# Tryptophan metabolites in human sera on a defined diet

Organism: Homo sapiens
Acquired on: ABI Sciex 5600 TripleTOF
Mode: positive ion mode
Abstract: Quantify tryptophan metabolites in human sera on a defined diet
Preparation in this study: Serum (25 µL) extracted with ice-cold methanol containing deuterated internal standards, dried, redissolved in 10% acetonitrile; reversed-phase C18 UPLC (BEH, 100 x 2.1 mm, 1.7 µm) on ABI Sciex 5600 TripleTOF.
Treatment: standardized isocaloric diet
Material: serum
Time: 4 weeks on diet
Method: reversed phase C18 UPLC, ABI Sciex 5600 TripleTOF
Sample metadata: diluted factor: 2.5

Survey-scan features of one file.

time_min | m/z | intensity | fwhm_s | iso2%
15.60 | 157.137 | 4.4e2 | 16 | -
15.60 | 143.120 | 4.4e2 | 14 | -
15.60 | 384.871 | 4.3e2 | 9 | -
15.60 | 339.221 | 4.2e2 | 14 | 53
15.60 | 279.262 | 4.1e2 | 18 | -
15.60 | 195.193 | 3.9e2 | 16 | -
15.60 | 447.434 | 3.8e2 | 9 | -
15.60 | 385.878 | 3.7e2 | 11 | -
15.60 | 429.423 | 3.6e2 | 48 | -
15.60 | 424.411 | 3.5e2 | 9 | -
15.60 | 415.322 | 3.5e2 | 18 | -
15.60 | 335.162 | 3.5e2 | 18 | -
15.60 | 181.176 | 3.3e2 | 18 | -
15.60 | 468.438 | 3.3e2 | 16 | -
15.60 | 209.210 | 3.2e2 | 14 | -
15.60 | 343.233 | 2.9e2 | 16 | -
15.60 | 191.198 | 2.8e2 | 14 | -
15.60 | 305.277 | 2.8e2 | 18 | -
15.60 | 367.336 | 2.7e2 | 23 | -
15.60 | 163.163 | 2.6e2 | 18 | -
15.60 | 153.142 | 2.5e2 | 18 | -
15.60 | 487.419 | 2.2e2 | 14 | -
15.60 | 239.173 | 2.1e2 | 9 | -
15.60 | 283.208 | 2.1e2 | 18 | -
15.60 | 113.142 | 2.1e2 | 18 | -
15.60 | 151.160 | 2.1e2 | 9 | -
15.60 | 149.146 | 2.0e2 | 18 | -
15.60 | 489.414 | 2.0e2 | 32 | -
15.60 | 300.178 | 2.0e2 | 11 | -
15.60 | 115.084 | 1.8e2 | 16 | -
15.60 | 372.361 | 1.8e2 | 16 | -
15.60 | 199.225 | 1.8e2 | 16 | -
15.60 | 223.227 | 1.8e2 | 14 | -
15.60 | 135.128 | 1.8e2 | 18 | -
15.60 | 361.313 | 1.7e2 | 16 | -
15.60 | 306.283 | 1.7e2 | 11 | -
15.60 | 261.176 | 1.7e2 | 44 | -
15.60 | 125.106 | 1.7e2 | 16 | -
15.60 | 127.159 | 1.6e2 | 16 | -
15.60 | 141.176 | 1.6e2 | 16 | -
